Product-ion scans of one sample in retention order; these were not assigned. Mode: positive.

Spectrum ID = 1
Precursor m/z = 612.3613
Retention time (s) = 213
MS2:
mz=97.028 int=11
mz=107.050 int=43
mz=115.039 int=15
mz=125.054 int=9
mz=133.049 int=33
mz=147.076 int=8
mz=150.074 int=16
mz=187.109 int=9
mz=189.126 int=8
mz=283.169 int=100
mz=284.171 int=28
mz=295.102 int=24
mz=302.182 int=16
mz=307.171 int=57
mz=308.173 int=18
mz=325.181 int=15
mz=337.101 int=10
mz=349.183 int=12
mz=350.189 int=10
mz=361.185 int=13
mz=379.193 int=12
mz=380.202 int=9
END

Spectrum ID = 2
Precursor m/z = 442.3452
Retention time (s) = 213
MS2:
mz=100.093 int=26
mz=103.074 int=74
mz=107.046 int=32
mz=123.003 int=26
mz=129.090 int=48
mz=133.085 int=44
mz=138.059 int=26
mz=147.098 int=82
mz=157.104 int=26
mz=191.129 int=41
mz=206.118 int=36
mz=207.130 int=27
mz=210.062 int=30
mz=217.143 int=44
mz=233.078 int=100
mz=279.183 int=38
mz=283.175 int=27
mz=294.204 int=30
mz=305.212 int=36
mz=319.171 int=36
mz=425.279 int=100
mz=440.283 int=32
END

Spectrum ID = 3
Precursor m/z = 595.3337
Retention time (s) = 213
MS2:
mz=105.075 int=10
mz=107.049 int=23
mz=115.039 int=11
mz=129.067 int=10
mz=131.048 int=13
mz=133.053 int=11
mz=189.086 int=9
mz=259.080 int=18
mz=283.170 int=37
mz=284.178 int=9
mz=295.103 int=19
mz=296.099 int=9
mz=307.169 int=100
mz=308.171 int=27
mz=349.178 int=21
mz=350.182 int=15
mz=361.181 int=21
mz=362.179 int=14
mz=373.182 int=21
mz=409.203 int=18
mz=593.357 int=10
mz=595.342 int=16
END

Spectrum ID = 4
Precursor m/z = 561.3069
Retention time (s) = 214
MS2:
mz=107.080 int=50
mz=110.075 int=48
mz=147.040 int=46
mz=169.041 int=48
mz=190.091 int=46
mz=205.074 int=52
mz=209.080 int=58
mz=221.060 int=48
mz=231.117 int=52
mz=240.163 int=48
mz=246.116 int=54
mz=249.143 int=96
mz=297.854 int=50
mz=337.109 int=48
mz=338.712 int=50
mz=349.197 int=100
mz=351.220 int=68
mz=359.047 int=50
mz=427.139 int=50
mz=473.083 int=66
mz=516.229 int=52
mz=559.272 int=50
END

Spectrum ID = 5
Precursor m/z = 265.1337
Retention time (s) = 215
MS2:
mz=115.053 int=23
mz=117.070 int=15
mz=128.061 int=9
mz=129.069 int=7
mz=145.065 int=11
mz=147.042 int=7
mz=155.060 int=11
mz=173.060 int=90
mz=174.064 int=9
mz=187.075 int=7
mz=190.063 int=45
mz=191.071 int=12
mz=203.068 int=21
mz=204.074 int=9
mz=205.085 int=100
mz=206.089 int=17
mz=207.093 int=7
mz=217.084 int=45
mz=223.092 int=7
mz=235.095 int=8
mz=249.148 int=9
mz=263.120 int=10
END

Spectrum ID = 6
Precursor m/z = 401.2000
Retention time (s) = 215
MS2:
mz=167.070 int=42
mz=195.061 int=18
mz=196.067 int=14
mz=205.086 int=17
mz=207.064 int=16
mz=208.048 int=15
mz=217.086 int=100
mz=218.090 int=21
mz=219.094 int=21
mz=232.101 int=15
mz=247.097 int=38
mz=311.100 int=15
mz=330.113 int=30
mz=331.117 int=44
mz=339.126 int=17
mz=351.123 int=35
mz=368.121 int=17
mz=371.148 int=18
mz=372.148 int=15
mz=383.148 int=72
mz=384.150 int=25
mz=399.307 int=16
END

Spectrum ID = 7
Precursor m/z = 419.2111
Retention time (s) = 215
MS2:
mz=115.055 int=14
mz=117.070 int=18
mz=145.064 int=23
mz=156.057 int=10
mz=167.069 int=23
mz=173.060 int=28
mz=190.062 int=20
mz=203.066 int=17
mz=205.085 int=100
mz=206.089 int=12
mz=208.051 int=12
mz=217.085 int=61
mz=235.097 int=40
mz=237.096 int=10
mz=247.093 int=12
mz=265.105 int=33
mz=330.107 int=27
mz=340.128 int=10
mz=351.125 int=17
mz=383.145 int=27
mz=401.157 int=24
mz=402.157 int=12
END

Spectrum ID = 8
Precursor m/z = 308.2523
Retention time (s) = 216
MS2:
mz=101.010 int=18
mz=122.059 int=51
mz=123.065 int=44
mz=136.075 int=100
mz=137.082 int=28
mz=147.083 int=17
mz=147.111 int=22
mz=149.083 int=31
mz=150.090 int=26
mz=150.125 int=19
mz=179.126 int=36
mz=180.135 int=22
mz=192.136 int=53
mz=193.144 int=27
mz=206.149 int=21
mz=230.106 int=21
mz=235.188 int=19
mz=262.212 int=22
mz=290.208 int=77
mz=291.213 int=37
mz=293.213 int=24
mz=306.126 int=19
END

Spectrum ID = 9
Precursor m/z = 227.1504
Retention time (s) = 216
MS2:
mz=95.084 int=5
mz=97.067 int=4
mz=105.032 int=4
mz=105.071 int=5
mz=107.049 int=6
mz=107.086 int=7
mz=109.100 int=6
mz=115.055 int=3
mz=119.085 int=5
mz=121.101 int=9
mz=135.117 int=48
mz=145.100 int=22
mz=149.059 int=4
mz=149.099 int=4
mz=163.112 int=100
mz=164.114 int=13
mz=181.122 int=25
mz=182.121 int=4
mz=186.952 int=4
mz=209.116 int=88
mz=209.156 int=4
mz=210.119 int=10
END

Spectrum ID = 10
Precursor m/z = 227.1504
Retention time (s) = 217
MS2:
mz=95.086 int=7
mz=96.055 int=6
mz=105.036 int=10
mz=107.049 int=11
mz=107.084 int=9
mz=119.086 int=6
mz=121.101 int=11
mz=122.105 int=7
mz=127.072 int=10
mz=133.102 int=9
mz=135.116 int=54
mz=136.120 int=7
mz=145.100 int=17
mz=149.060 int=23
mz=151.110 int=8
mz=163.112 int=99
mz=164.118 int=12
mz=181.122 int=32
mz=182.123 int=7
mz=209.118 int=100
mz=209.151 int=10
mz=210.120 int=19
END

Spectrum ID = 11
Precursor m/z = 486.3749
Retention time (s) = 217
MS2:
mz=103.077 int=79
mz=110.084 int=33
mz=133.085 int=79
mz=135.114 int=35
mz=147.101 int=94
mz=162.120 int=33
mz=173.117 int=82
mz=191.127 int=88
mz=217.145 int=54
mz=235.152 int=47
mz=267.101 int=35
mz=273.098 int=44
mz=275.112 int=49
mz=315.195 int=36
mz=333.812 int=35
mz=367.155 int=35
mz=380.227 int=33
mz=403.817 int=40
mz=442.169 int=37
mz=469.296 int=100
mz=470.299 int=73
mz=484.233 int=38
END

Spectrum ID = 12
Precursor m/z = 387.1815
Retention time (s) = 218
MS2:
mz=167.072 int=17
mz=189.069 int=15
mz=190.071 int=16
mz=195.065 int=23
mz=205.063 int=15
mz=206.073 int=18
mz=207.081 int=16
mz=219.085 int=15
mz=237.089 int=16
mz=249.091 int=18
mz=259.073 int=15
mz=307.092 int=15
mz=319.096 int=41
mz=320.106 int=24
mz=337.107 int=100
mz=338.110 int=32
mz=339.122 int=39
mz=351.121 int=42
mz=352.130 int=16
mz=357.134 int=19
mz=369.134 int=75
mz=370.134 int=26
END

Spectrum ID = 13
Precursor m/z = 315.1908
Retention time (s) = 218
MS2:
mz=105.030 int=28
mz=106.036 int=11
mz=107.050 int=20
mz=109.064 int=6
mz=133.068 int=8
mz=149.060 int=100
mz=150.064 int=18
mz=151.074 int=8
mz=151.109 int=7
mz=197.093 int=6
mz=198.135 int=7
mz=200.091 int=7
mz=203.106 int=8
mz=208.095 int=6
mz=221.114 int=6
mz=227.021 int=7
mz=259.171 int=6
mz=270.178 int=6
mz=275.099 int=7
mz=281.170 int=7
mz=294.180 int=7
mz=313.101 int=8
END

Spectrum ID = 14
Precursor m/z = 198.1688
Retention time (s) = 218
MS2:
mz=98.060 int=100
mz=105.035 int=28
mz=107.088 int=41
mz=111.043 int=54
mz=121.103 int=29
mz=126.094 int=28
mz=129.057 int=32
mz=134.941 int=29
mz=138.061 int=34
mz=145.106 int=31
mz=147.067 int=37
mz=151.043 int=29
mz=151.114 int=65
mz=152.061 int=34
mz=153.957 int=34
mz=157.104 int=32
mz=158.004 int=47
mz=161.085 int=31
mz=174.085 int=35
mz=179.100 int=37
mz=181.124 int=38
mz=196.120 int=31
END

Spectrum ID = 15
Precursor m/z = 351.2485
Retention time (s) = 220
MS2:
mz=91.057 int=18
mz=109.102 int=22
mz=136.119 int=22
mz=137.097 int=18
mz=141.070 int=17
mz=157.085 int=23
mz=161.182 int=18
mz=185.075 int=22
mz=192.076 int=18
mz=193.080 int=22
mz=208.089 int=20
mz=221.106 int=17
mz=223.129 int=18
mz=235.161 int=18
mz=258.109 int=20
mz=275.185 int=27
mz=297.186 int=20
mz=297.217 int=18
mz=333.200 int=22
mz=335.165 int=22
mz=349.162 int=41
mz=349.194 int=100
END

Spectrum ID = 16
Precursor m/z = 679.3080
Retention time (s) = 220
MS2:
mz=169.100 int=16
mz=181.047 int=10
mz=209.152 int=10
mz=221.140 int=11
mz=288.185 int=10
mz=337.102 int=23
mz=337.199 int=22
mz=339.178 int=10
mz=340.222 int=17
mz=363.175 int=12
mz=365.137 int=100
mz=365.193 int=12
mz=366.142 int=18
mz=367.144 int=16
mz=367.206 int=15
mz=397.248 int=10
mz=434.423 int=11
mz=485.792 int=11
mz=542.222 int=12
mz=623.053 int=10
mz=671.563 int=12
mz=677.322 int=10
END

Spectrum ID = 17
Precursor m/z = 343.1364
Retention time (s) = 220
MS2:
mz=105.033 int=17
mz=119.081 int=6
mz=125.095 int=6
mz=163.074 int=100
mz=164.048 int=8
mz=164.078 int=13
mz=165.080 int=6
mz=167.113 int=7
mz=181.045 int=9
mz=181.119 int=6
mz=183.100 int=6
mz=184.065 int=7
mz=208.084 int=6
mz=242.106 int=6
mz=251.142 int=7
mz=267.157 int=9
mz=291.157 int=6
mz=293.215 int=10
mz=304.837 int=8
mz=309.204 int=8
mz=311.221 int=16
mz=313.117 int=6
END

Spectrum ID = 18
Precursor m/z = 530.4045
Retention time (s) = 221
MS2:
mz=103.074 int=62
mz=119.083 int=30
mz=129.091 int=53
mz=129.941 int=31
mz=133.086 int=33
mz=137.097 int=49
mz=144.101 int=30
mz=147.101 int=100
mz=173.117 int=100
mz=177.108 int=48
mz=179.111 int=31
mz=181.085 int=30
mz=191.079 int=32
mz=197.116 int=37
mz=209.138 int=33
mz=337.215 int=31
mz=403.681 int=36
mz=479.297 int=46
mz=493.277 int=36
mz=513.327 int=84
mz=514.325 int=43
mz=528.318 int=31
END

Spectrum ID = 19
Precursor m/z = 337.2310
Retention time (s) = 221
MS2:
mz=121.066 int=52
mz=123.044 int=43
mz=125.065 int=41
mz=130.063 int=62
mz=131.086 int=39
mz=135.082 int=39
mz=151.116 int=38
mz=163.109 int=41
mz=173.124 int=48
mz=176.071 int=64
mz=191.109 int=41
mz=211.068 int=46
mz=215.173 int=41
mz=216.101 int=41
mz=222.080 int=90
mz=234.124 int=39
mz=290.174 int=61
mz=291.201 int=39
mz=293.155 int=39
mz=335.145 int=48
mz=335.180 int=69
mz=335.220 int=100
END

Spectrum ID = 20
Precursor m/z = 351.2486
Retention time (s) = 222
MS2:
mz=93.043 int=13
mz=105.069 int=15
mz=121.042 int=14
mz=129.070 int=13
mz=142.979 int=13
mz=149.060 int=13
mz=151.095 int=15
mz=157.101 int=13
mz=207.101 int=13
mz=210.082 int=13
mz=219.178 int=15
mz=223.078 int=13
mz=247.090 int=13
mz=249.072 int=14
mz=253.077 int=15
mz=254.134 int=13
mz=273.071 int=14
mz=293.175 int=14
mz=304.160 int=17
mz=306.258 int=13
mz=344.673 int=15
mz=349.199 int=100
END

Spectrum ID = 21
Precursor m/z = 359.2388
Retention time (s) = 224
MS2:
mz=100.919 int=11
mz=105.035 int=38
mz=123.111 int=10
mz=127.110 int=9
mz=132.060 int=8
mz=141.067 int=8
mz=163.075 int=100
mz=164.081 int=10
mz=168.060 int=8
mz=169.076 int=10
mz=179.087 int=10
mz=181.119 int=8
mz=187.117 int=8
mz=206.081 int=9
mz=207.072 int=8
mz=230.115 int=9
mz=270.083 int=10
mz=272.193 int=11
mz=278.138 int=10
mz=299.081 int=10
mz=329.099 int=13
mz=336.097 int=10
END

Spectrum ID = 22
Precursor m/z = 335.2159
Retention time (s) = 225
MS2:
mz=103.053 int=35
mz=105.030 int=66
mz=120.080 int=52
mz=121.097 int=54
mz=141.091 int=43
mz=149.060 int=100
mz=150.060 int=69
mz=151.057 int=37
mz=162.092 int=37
mz=173.134 int=35
mz=176.069 int=69
mz=185.099 int=45
mz=208.106 int=38
mz=212.046 int=37
mz=219.161 int=38
mz=222.076 int=60
mz=244.176 int=35
mz=252.119 int=40
mz=280.193 int=49
mz=286.103 int=37
mz=290.176 int=57
mz=333.164 int=57
END

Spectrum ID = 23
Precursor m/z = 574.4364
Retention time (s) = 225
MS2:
mz=127.076 int=14
mz=129.090 int=24
mz=143.109 int=22
mz=161.061 int=19
mz=161.099 int=19
mz=173.116 int=20
mz=303.225 int=14
mz=315.114 int=14
mz=349.204 int=14
mz=365.132 int=100
mz=366.136 int=19
mz=367.250 int=15
mz=376.201 int=15
mz=417.187 int=16
mz=446.242 int=14
mz=454.339 int=16
mz=522.791 int=15
mz=552.540 int=16
mz=557.346 int=18
mz=566.016 int=14
mz=572.309 int=22
mz=572.367 int=14
END

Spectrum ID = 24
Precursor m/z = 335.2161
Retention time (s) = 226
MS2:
mz=97.065 int=90
mz=120.080 int=100
mz=121.090 int=45
mz=149.061 int=73
mz=150.062 int=45
mz=155.104 int=51
mz=177.075 int=51
mz=177.112 int=47
mz=195.132 int=49
mz=242.170 int=45
mz=251.091 int=57
mz=253.180 int=59
mz=265.142 int=51
mz=271.175 int=45
mz=271.202 int=47
mz=272.166 int=73
mz=290.177 int=94
mz=297.141 int=45
mz=299.199 int=51
mz=314.208 int=45
mz=318.164 int=69
mz=333.210 int=59
END

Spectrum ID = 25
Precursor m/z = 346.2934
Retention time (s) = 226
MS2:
mz=106.034 int=9
mz=109.104 int=9
mz=127.107 int=12
mz=139.117 int=9
mz=149.095 int=9
mz=151.110 int=10
mz=163.074 int=19
mz=164.079 int=15
mz=169.123 int=9
mz=171.102 int=10
mz=181.120 int=14
mz=193.121 int=10
mz=193.158 int=13
mz=209.113 int=11
mz=211.169 int=59
mz=212.172 int=15
mz=275.201 int=31
mz=293.211 int=74
mz=310.238 int=15
mz=311.221 int=100
mz=312.224 int=15
mz=313.229 int=9
END

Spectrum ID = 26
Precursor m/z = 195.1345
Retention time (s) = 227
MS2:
mz=105.069 int=30
mz=105.083 int=35
mz=109.102 int=64
mz=113.060 int=32
mz=121.022 int=37
mz=123.078 int=38
mz=124.084 int=30
mz=125.038 int=40
mz=125.063 int=32
mz=135.078 int=57
mz=135.122 int=38
mz=137.033 int=40
mz=139.048 int=40
mz=141.978 int=44
mz=149.138 int=33
mz=153.069 int=64
mz=160.988 int=41
mz=161.056 int=67
mz=163.066 int=43
mz=178.099 int=37
mz=184.092 int=35
mz=185.086 int=100
END

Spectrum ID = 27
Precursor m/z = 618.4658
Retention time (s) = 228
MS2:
mz=147.104 int=67
mz=160.126 int=47
mz=167.067 int=47
mz=173.116 int=67
mz=192.131 int=43
mz=201.127 int=43
mz=207.133 int=67
mz=225.147 int=43
mz=235.152 int=76
mz=264.162 int=45
mz=289.016 int=43
mz=303.154 int=55
mz=309.192 int=71
mz=320.196 int=43
mz=331.115 int=47
mz=337.107 int=100
mz=351.210 int=60
mz=499.183 int=48
mz=587.619 int=52
mz=601.362 int=55
mz=616.284 int=48
mz=616.879 int=48
END

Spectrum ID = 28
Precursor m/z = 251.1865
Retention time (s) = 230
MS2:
mz=82.055 int=38
mz=105.032 int=28
mz=118.055 int=35
mz=119.083 int=27
mz=123.008 int=28
mz=133.079 int=25
mz=133.099 int=24
mz=163.112 int=25
mz=164.045 int=27
mz=185.124 int=32
mz=193.201 int=28
mz=207.124 int=24
mz=215.018 int=29
mz=215.182 int=24
mz=219.161 int=28
mz=222.108 int=58
mz=223.111 int=35
mz=229.093 int=32
mz=231.112 int=52
mz=233.153 int=100
mz=240.123 int=48
mz=249.148 int=40
END

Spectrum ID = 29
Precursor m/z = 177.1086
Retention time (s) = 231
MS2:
mz=104.872 int=5
mz=104.941 int=5
mz=105.008 int=5
mz=105.033 int=100
mz=106.035 int=10
mz=117.031 int=5
mz=119.049 int=5
mz=119.083 int=5
mz=123.045 int=5
mz=124.048 int=6
mz=129.021 int=8
mz=133.016 int=5
mz=144.044 int=7
mz=145.017 int=6
mz=147.032 int=16
mz=147.117 int=7
mz=159.119 int=6
mz=161.041 int=5
mz=161.071 int=7
mz=165.044 int=7
mz=166.042 int=5
mz=175.145 int=18
END

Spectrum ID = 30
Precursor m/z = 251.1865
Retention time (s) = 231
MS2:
mz=105.036 int=34
mz=107.084 int=14
mz=110.009 int=17
mz=147.115 int=14
mz=167.110 int=17
mz=168.129 int=17
mz=189.132 int=21
mz=193.052 int=16
mz=195.107 int=16
mz=199.155 int=17
mz=205.080 int=15
mz=207.150 int=21
mz=217.167 int=17
mz=219.158 int=16
mz=231.117 int=22
mz=233.146 int=22
mz=234.109 int=14
mz=235.094 int=16
mz=237.064 int=17
mz=243.109 int=14
mz=249.112 int=14
mz=249.150 int=100
END

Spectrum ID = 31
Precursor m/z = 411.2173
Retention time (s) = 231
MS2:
mz=105.034 int=3
mz=117.002 int=2
mz=160.989 int=2
mz=216.072 int=2
mz=217.083 int=100
mz=218.086 int=12
mz=219.084 int=2
mz=223.079 int=10
mz=232.084 int=1
mz=234.083 int=1
mz=235.091 int=2
mz=287.049 int=2
mz=311.123 int=5
mz=312.123 int=2
mz=341.102 int=1
mz=341.256 int=2
mz=349.199 int=2
mz=351.140 int=2
mz=355.081 int=1
mz=359.101 int=3
mz=409.173 int=2
mz=409.217 int=3
END

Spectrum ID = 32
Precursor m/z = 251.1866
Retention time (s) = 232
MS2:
mz=105.030 int=34
mz=108.041 int=34
mz=133.099 int=39
mz=155.164 int=47
mz=181.075 int=42
mz=185.129 int=35
mz=187.142 int=32
mz=189.160 int=40
mz=190.033 int=34
mz=198.060 int=44
mz=206.149 int=37
mz=207.090 int=34
mz=207.142 int=35
mz=217.073 int=34
mz=225.105 int=35
mz=231.111 int=37
mz=232.122 int=37
mz=233.149 int=100
mz=241.113 int=34
mz=241.163 int=47
mz=249.107 int=32
mz=249.144 int=60
END

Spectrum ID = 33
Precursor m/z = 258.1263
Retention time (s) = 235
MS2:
mz=105.033 int=35
mz=106.036 int=6
mz=120.075 int=7
mz=123.078 int=5
mz=157.057 int=6
mz=159.114 int=6
mz=163.074 int=100
mz=164.078 int=11
mz=165.081 int=5
mz=170.093 int=6
mz=175.073 int=6
mz=194.117 int=5
mz=210.128 int=5
mz=212.200 int=9
mz=217.078 int=5
mz=223.135 int=6
mz=223.174 int=6
mz=230.045 int=5
mz=238.130 int=6
mz=239.126 int=25
mz=240.128 int=9
mz=241.135 int=9
END

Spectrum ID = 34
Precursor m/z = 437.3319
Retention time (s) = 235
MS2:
mz=92.052 int=13
mz=112.988 int=13
mz=115.056 int=16
mz=153.088 int=14
mz=165.073 int=16
mz=178.056 int=13
mz=179.105 int=13
mz=188.111 int=13
mz=195.069 int=14
mz=241.117 int=15
mz=266.179 int=16
mz=341.664 int=16
mz=354.933 int=19
mz=363.200 int=13
mz=375.115 int=13
mz=420.720 int=17
mz=423.232 int=16
mz=434.227 int=16
mz=435.167 int=21
mz=435.237 int=73
mz=435.269 int=100
mz=435.742 int=14
END

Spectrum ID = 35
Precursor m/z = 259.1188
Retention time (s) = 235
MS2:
mz=105.008 int=64
mz=105.068 int=64
mz=126.068 int=62
mz=134.101 int=62
mz=137.095 int=59
mz=143.103 int=56
mz=164.077 int=100
mz=165.127 int=64
mz=174.138 int=64
mz=183.001 int=56
mz=192.092 int=64
mz=201.164 int=64
mz=207.135 int=90
mz=213.156 int=51
mz=217.149 int=64
mz=222.073 int=67
mz=223.129 int=51
mz=235.106 int=54
mz=236.101 int=85
mz=240.117 int=67
mz=243.159 int=72
mz=257.148 int=51
END

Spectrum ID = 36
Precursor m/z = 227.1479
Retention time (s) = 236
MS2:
mz=109.063 int=43
mz=114.096 int=45
mz=117.930 int=41
mz=123.081 int=45
mz=123.114 int=41
mz=124.956 int=43
mz=133.097 int=47
mz=149.061 int=100
mz=152.039 int=47
mz=163.940 int=47
mz=165.137 int=43
mz=167.107 int=41
mz=167.138 int=53
mz=183.134 int=47
mz=191.148 int=80
mz=193.107 int=45
mz=196.103 int=53
mz=196.159 int=59
mz=200.127 int=49
mz=203.021 int=45
mz=209.116 int=67
mz=218.120 int=92
END

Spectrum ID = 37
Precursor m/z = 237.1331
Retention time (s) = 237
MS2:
mz=105.033 int=84
mz=106.037 int=8
mz=109.062 int=8
mz=123.118 int=7
mz=127.076 int=9
mz=128.065 int=10
mz=139.006 int=8
mz=140.075 int=8
mz=163.075 int=100
mz=163.107 int=8
mz=164.079 int=21
mz=177.118 int=8
mz=187.087 int=9
mz=192.142 int=14
mz=194.162 int=7
mz=205.086 int=10
mz=219.043 int=7
mz=219.150 int=8
mz=220.131 int=7
mz=220.201 int=7
mz=225.069 int=8
mz=235.140 int=7
END

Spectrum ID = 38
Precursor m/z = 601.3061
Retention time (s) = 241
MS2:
mz=139.006 int=10
mz=145.048 int=10
mz=163.073 int=9
mz=166.076 int=11
mz=185.045 int=9
mz=217.102 int=9
mz=245.141 int=10
mz=261.105 int=14
mz=299.156 int=11
mz=306.084 int=11
mz=307.118 int=11
mz=312.178 int=12
mz=343.958 int=9
mz=363.180 int=17
mz=364.781 int=10
mz=365.136 int=100
mz=365.192 int=16
mz=366.136 int=44
mz=417.094 int=9
mz=436.219 int=9
mz=499.841 int=12
mz=598.363 int=10
END

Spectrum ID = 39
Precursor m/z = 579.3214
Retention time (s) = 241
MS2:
mz=111.045 int=14
mz=135.109 int=14
mz=155.070 int=33
mz=156.076 int=27
mz=173.081 int=51
mz=174.083 int=20
mz=199.096 int=15
mz=217.106 int=44
mz=218.109 int=26
mz=261.113 int=20
mz=327.148 int=21
mz=337.103 int=15
mz=338.105 int=27
mz=339.106 int=13
mz=341.128 int=15
mz=345.154 int=42
mz=358.077 int=27
mz=389.176 int=61
mz=433.208 int=100
mz=434.208 int=26
mz=451.216 int=28
mz=561.252 int=54
END

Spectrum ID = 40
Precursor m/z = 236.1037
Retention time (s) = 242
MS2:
mz=94.095 int=1
mz=105.033 int=30
mz=106.021 int=1
mz=113.058 int=1
mz=117.072 int=1
mz=117.091 int=8
mz=123.010 int=2
mz=123.046 int=2
mz=141.023 int=2
mz=145.019 int=2
mz=146.044 int=1
mz=147.088 int=1
mz=150.984 int=1
mz=155.073 int=2
mz=163.036 int=1
mz=163.075 int=100
mz=168.067 int=1
mz=173.077 int=1
mz=214.084 int=2
mz=219.149 int=2
mz=220.155 int=1
mz=234.087 int=1
END

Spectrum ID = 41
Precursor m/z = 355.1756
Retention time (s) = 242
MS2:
mz=105.032 int=3
mz=127.073 int=4
mz=145.016 int=6
mz=155.070 int=20
mz=156.078 int=3
mz=163.027 int=6
mz=167.046 int=3
mz=170.055 int=3
mz=177.086 int=3
mz=181.062 int=3
mz=189.111 int=3
mz=189.160 int=3
mz=214.087 int=9
mz=236.080 int=100
mz=236.991 int=3
mz=237.082 int=9
mz=238.077 int=5
mz=262.153 int=3
mz=273.066 int=12
mz=274.061 int=4
mz=291.075 int=4
mz=339.113 int=3
END

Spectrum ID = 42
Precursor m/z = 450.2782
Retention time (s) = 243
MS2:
mz=111.045 int=7
mz=113.059 int=4
mz=127.076 int=3
mz=137.058 int=2
mz=155.070 int=14
mz=156.075 int=3
mz=173.082 int=2
mz=174.080 int=1
mz=193.085 int=1
mz=217.107 int=3
mz=236.079 int=4
mz=256.123 int=1
mz=267.144 int=1
mz=331.151 int=2
mz=350.993 int=1
mz=389.177 int=2
mz=433.206 int=100
mz=434.208 int=32
mz=435.217 int=7
mz=435.266 int=2
mz=447.249 int=2
mz=447.284 int=2
END

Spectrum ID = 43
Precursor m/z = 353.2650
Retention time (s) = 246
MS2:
mz=91.053 int=42
mz=114.092 int=31
mz=115.056 int=31
mz=139.112 int=36
mz=147.081 int=32
mz=151.039 int=29
mz=171.105 int=31
mz=207.098 int=30
mz=217.116 int=35
mz=219.178 int=45
mz=236.075 int=50
mz=241.113 int=30
mz=242.914 int=33
mz=244.093 int=37
mz=263.200 int=33
mz=289.109 int=93
mz=307.195 int=29
mz=313.053 int=29
mz=322.120 int=33
mz=335.183 int=30
mz=351.213 int=100
mz=351.656 int=30
END

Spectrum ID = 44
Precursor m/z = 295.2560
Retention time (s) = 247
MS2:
mz=91.055 int=9
mz=99.081 int=9
mz=107.085 int=17
mz=109.101 int=13
mz=121.098 int=9
mz=123.079 int=9
mz=125.096 int=10
mz=149.095 int=9
mz=151.110 int=15
mz=155.105 int=8
mz=161.130 int=10
mz=162.138 int=9
mz=163.109 int=14
mz=171.103 int=12
mz=173.123 int=9
mz=185.131 int=9
mz=249.223 int=18
mz=259.204 int=15
mz=260.207 int=13
mz=277.216 int=100
mz=278.219 int=41
mz=293.207 int=9
END

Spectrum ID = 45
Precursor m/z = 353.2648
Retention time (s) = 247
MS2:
mz=100.991 int=9
mz=109.065 int=10
mz=117.035 int=10
mz=139.008 int=10
mz=141.020 int=16
mz=145.015 int=10
mz=155.073 int=12
mz=163.025 int=15
mz=170.126 int=10
mz=203.114 int=11
mz=214.066 int=9
mz=236.082 int=19
mz=267.095 int=10
mz=273.061 int=16
mz=289.113 int=100
mz=290.110 int=17
mz=299.160 int=10
mz=300.107 int=16
mz=322.118 int=28
mz=323.124 int=10
mz=345.169 int=11
mz=351.214 int=37
END

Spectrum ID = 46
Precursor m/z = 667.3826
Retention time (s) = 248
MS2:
mz=111.045 int=15
mz=127.075 int=8
mz=155.070 int=47
mz=173.081 int=25
mz=217.107 int=49
mz=218.111 int=7
mz=235.117 int=8
mz=261.130 int=12
mz=323.170 int=23
mz=337.105 int=6
mz=353.235 int=6
mz=389.179 int=10
mz=433.205 int=100
mz=434.208 int=19
mz=435.213 int=8
mz=477.241 int=12
mz=539.268 int=11
mz=561.247 int=11
mz=605.279 int=13
mz=649.306 int=65
mz=650.308 int=13
mz=667.384 int=17
END

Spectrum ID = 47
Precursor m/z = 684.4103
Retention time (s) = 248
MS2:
mz=111.043 int=23
mz=155.070 int=95
mz=173.081 int=82
mz=217.108 int=53
mz=235.118 int=18
mz=261.132 int=12
mz=323.169 int=28
mz=345.152 int=19
mz=353.132 int=13
mz=353.230 int=100
mz=354.233 int=19
mz=389.182 int=20
mz=433.206 int=89
mz=434.211 int=19
mz=451.224 int=16
mz=477.235 int=17
mz=539.271 int=15
mz=540.275 int=13
mz=561.256 int=29
mz=649.309 int=83
mz=650.311 int=25
mz=667.320 int=40
END

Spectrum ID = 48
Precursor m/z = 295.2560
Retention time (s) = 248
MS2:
mz=113.094 int=17
mz=123.080 int=15
mz=125.054 int=13
mz=125.096 int=36
mz=135.119 int=16
mz=139.110 int=11
mz=145.103 int=14
mz=149.097 int=17
mz=149.138 int=18
mz=150.138 int=12
mz=151.111 int=17
mz=163.107 int=24
mz=171.102 int=16
mz=177.127 int=13
mz=177.166 int=13
mz=179.142 int=25
mz=193.155 int=16
mz=249.224 int=14
mz=260.207 int=15
mz=275.203 int=22
mz=277.215 int=100
mz=278.217 int=42
END

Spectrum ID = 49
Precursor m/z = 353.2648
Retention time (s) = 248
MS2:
mz=117.066 int=15
mz=117.094 int=15
mz=123.116 int=22
mz=127.112 int=14
mz=133.102 int=16
mz=147.117 int=19
mz=157.077 int=15
mz=159.122 int=14
mz=169.103 int=13
mz=175.073 int=15
mz=175.112 int=25
mz=196.139 int=13
mz=205.163 int=16
mz=235.103 int=16
mz=258.101 int=15
mz=289.109 int=23
mz=290.116 int=15
mz=291.116 int=18
mz=305.157 int=15
mz=312.192 int=15
mz=331.042 int=16
mz=351.215 int=100
END

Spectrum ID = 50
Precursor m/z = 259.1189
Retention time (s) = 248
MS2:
mz=106.038 int=32
mz=107.041 int=44
mz=111.077 int=27
mz=117.003 int=28
mz=117.971 int=30
mz=119.979 int=30
mz=150.135 int=35
mz=155.070 int=28
mz=155.109 int=31
mz=157.069 int=27
mz=164.078 int=100
mz=165.999 int=32
mz=170.059 int=28
mz=177.131 int=32
mz=178.112 int=34
mz=178.996 int=30
mz=179.105 int=30
mz=207.139 int=39
mz=209.152 int=32
mz=228.074 int=34
mz=241.039 int=39
mz=257.260 int=28
END

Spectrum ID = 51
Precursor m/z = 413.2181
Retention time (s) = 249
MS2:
mz=161.137 int=28
mz=167.107 int=28
mz=167.136 int=37
mz=168.145 int=28
mz=175.110 int=100
mz=176.109 int=36
mz=183.136 int=36
mz=191.071 int=46
mz=191.104 int=39
mz=207.101 int=28
mz=208.101 int=42
mz=209.116 int=42
mz=209.153 int=46
mz=223.132 int=36
mz=243.124 int=32
mz=245.184 int=36
mz=361.235 int=38
mz=377.223 int=39
mz=379.452 int=31
mz=395.259 int=32
mz=411.174 int=33
mz=411.206 int=38
END

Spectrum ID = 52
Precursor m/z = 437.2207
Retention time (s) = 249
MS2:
mz=117.068 int=15
mz=139.079 int=15
mz=149.097 int=20
mz=153.096 int=15
mz=162.123 int=14
mz=169.123 int=16
mz=175.112 int=18
mz=189.086 int=16
mz=203.117 int=15
mz=231.150 int=14
mz=251.154 int=14
mz=274.756 int=14
mz=275.088 int=30
mz=299.126 int=15
mz=302.018 int=17
mz=316.157 int=16
mz=319.151 int=19
mz=377.159 int=22
mz=417.271 int=16
mz=418.329 int=15
mz=420.243 int=17
mz=435.268 int=100
END

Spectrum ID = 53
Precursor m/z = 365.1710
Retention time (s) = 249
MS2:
mz=106.068 int=67
mz=123.039 int=67
mz=123.138 int=64
mz=129.088 int=61
mz=131.083 int=64
mz=133.099 int=61
mz=155.107 int=83
mz=167.079 int=67
mz=209.143 int=67
mz=243.140 int=72
mz=247.137 int=67
mz=276.215 int=75
mz=277.139 int=81
mz=277.936 int=72
mz=299.201 int=64
mz=307.209 int=86
mz=312.228 int=64
mz=323.079 int=100
mz=337.133 int=83
mz=345.200 int=94
mz=348.219 int=67
mz=351.175 int=69
END

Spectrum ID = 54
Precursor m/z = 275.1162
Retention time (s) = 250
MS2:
mz=97.061 int=38
mz=103.052 int=37
mz=106.072 int=36
mz=107.050 int=58
mz=107.086 int=58
mz=109.107 int=36
mz=129.057 int=38
mz=135.115 int=45
mz=137.137 int=34
mz=141.088 int=42
mz=149.899 int=37
mz=159.101 int=34
mz=163.111 int=99
mz=165.121 int=56
mz=173.095 int=100
mz=181.127 int=44
mz=188.147 int=36
mz=190.107 int=45
mz=191.110 int=84
mz=210.099 int=38
mz=210.126 int=45
mz=259.209 int=44
END

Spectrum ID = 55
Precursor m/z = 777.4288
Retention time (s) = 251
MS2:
mz=147.076 int=82
mz=153.090 int=88
mz=181.107 int=85
mz=219.111 int=85
mz=307.192 int=91
mz=327.121 int=79
mz=334.121 int=79
mz=347.177 int=91
mz=350.694 int=79
mz=382.203 int=85
mz=428.249 int=79
mz=437.184 int=97
mz=445.227 int=82
mz=527.558 int=85
mz=528.641 int=77
mz=543.246 int=100
mz=547.662 int=77
mz=580.550 int=100
mz=615.098 int=82
mz=633.364 int=77
mz=671.047 int=82
mz=720.652 int=77
END

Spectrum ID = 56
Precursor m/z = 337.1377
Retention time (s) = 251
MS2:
mz=98.977 int=41
mz=105.030 int=47
mz=108.058 int=49
mz=145.102 int=41
mz=149.057 int=75
mz=163.035 int=43
mz=173.116 int=51
mz=179.145 int=45
mz=191.107 int=43
mz=214.069 int=47
mz=219.069 int=41
mz=222.084 int=55
mz=225.129 int=41
mz=238.136 int=51
mz=241.154 int=41
mz=241.194 int=45
mz=268.009 int=41
mz=276.258 int=41
mz=296.148 int=43
mz=301.203 int=53
mz=319.240 int=43
mz=335.218 int=100
END

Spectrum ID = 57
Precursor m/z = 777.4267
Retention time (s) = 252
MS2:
mz=121.062 int=69
mz=131.086 int=100
mz=181.058 int=44
mz=263.065 int=47
mz=315.139 int=45
mz=351.207 int=44
mz=380.933 int=47
mz=381.224 int=50
mz=385.130 int=50
mz=403.202 int=44
mz=433.516 int=44
mz=437.178 int=45
mz=438.183 int=48
mz=456.104 int=45
mz=470.779 int=45
mz=473.200 int=65
mz=505.319 int=45
mz=550.803 int=45
mz=659.922 int=48
mz=690.293 int=45
mz=775.233 int=47
mz=775.343 int=48
END

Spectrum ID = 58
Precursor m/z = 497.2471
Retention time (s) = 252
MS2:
mz=91.055 int=4
mz=117.071 int=8
mz=119.088 int=4
mz=120.090 int=5
mz=125.096 int=5
mz=131.091 int=4
mz=155.112 int=7
mz=183.081 int=5
mz=251.094 int=5
mz=251.169 int=6
mz=259.095 int=13
mz=261.109 int=100
mz=261.187 int=4
mz=262.113 int=10
mz=265.160 int=5
mz=267.085 int=5
mz=279.071 int=5
mz=437.183 int=7
mz=461.331 int=5
mz=463.281 int=7
mz=481.308 int=6
mz=494.332 int=5
END

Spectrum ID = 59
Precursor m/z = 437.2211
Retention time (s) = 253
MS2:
mz=88.997 int=19
mz=99.044 int=19
mz=105.032 int=19
mz=107.050 int=22
mz=111.075 int=23
mz=120.049 int=20
mz=145.113 int=21
mz=159.117 int=19
mz=162.102 int=22
mz=175.111 int=24
mz=197.017 int=19
mz=197.143 int=19
mz=235.130 int=35
mz=236.142 int=33
mz=237.034 int=25
mz=310.143 int=19
mz=317.140 int=28
mz=377.156 int=100
mz=378.160 int=22
mz=422.263 int=19
mz=435.266 int=61
mz=435.319 int=19
END

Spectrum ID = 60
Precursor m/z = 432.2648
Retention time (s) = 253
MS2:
mz=91.053 int=8
mz=99.044 int=8
mz=105.068 int=11
mz=133.102 int=8
mz=147.122 int=8
mz=149.060 int=12
mz=177.118 int=9
mz=227.125 int=22
mz=235.133 int=90
mz=236.137 int=20
mz=239.126 int=9
mz=240.126 int=9
mz=245.136 int=30
mz=295.155 int=100
mz=296.153 int=16
mz=312.129 int=9
mz=327.089 int=10
mz=355.160 int=8
mz=368.264 int=8
mz=386.274 int=15
mz=395.247 int=14
mz=430.273 int=14
END

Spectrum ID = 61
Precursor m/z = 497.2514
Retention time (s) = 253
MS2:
mz=95.048 int=5
mz=102.066 int=5
mz=111.082 int=6
mz=121.066 int=6
mz=149.097 int=5
mz=159.117 int=5
mz=171.032 int=5
mz=183.092 int=5
mz=189.111 int=5
mz=224.205 int=6
mz=243.158 int=5
mz=259.095 int=100
mz=260.093 int=15
mz=261.110 int=72
mz=262.115 int=13
mz=272.060 int=5
mz=275.205 int=7
mz=335.190 int=5
mz=353.149 int=5
mz=494.211 int=6
mz=495.204 int=10
mz=495.318 int=5
END

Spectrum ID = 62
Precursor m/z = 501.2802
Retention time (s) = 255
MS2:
mz=120.055 int=3
mz=125.096 int=5
mz=133.085 int=8
mz=140.103 int=4
mz=146.095 int=3
mz=203.141 int=3
mz=239.127 int=4
mz=261.110 int=100
mz=262.114 int=28
mz=263.112 int=3
mz=265.150 int=8
mz=267.154 int=4
mz=280.155 int=3
mz=326.180 int=3
mz=350.240 int=3
mz=467.214 int=4
mz=467.306 int=4
mz=486.541 int=3
mz=498.200 int=6
mz=499.198 int=4
mz=499.274 int=4
mz=499.744 int=4
END

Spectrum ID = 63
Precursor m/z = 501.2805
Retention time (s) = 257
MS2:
mz=155.102 int=4
mz=161.064 int=4
mz=161.091 int=4
mz=221.137 int=4
mz=260.093 int=4
mz=261.027 int=4
mz=261.110 int=100
mz=262.112 int=11
mz=263.114 int=10
mz=264.114 int=4
mz=266.140 int=4
mz=293.223 int=4
mz=298.208 int=4
mz=341.212 int=4
mz=345.161 int=4
mz=345.202 int=5
mz=353.104 int=4
mz=485.239 int=5
mz=487.346 int=4
mz=498.202 int=5
mz=498.353 int=4
mz=499.194 int=5
END

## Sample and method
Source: Homo sapiens
Acquired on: maXis
Material: skin swab
Title: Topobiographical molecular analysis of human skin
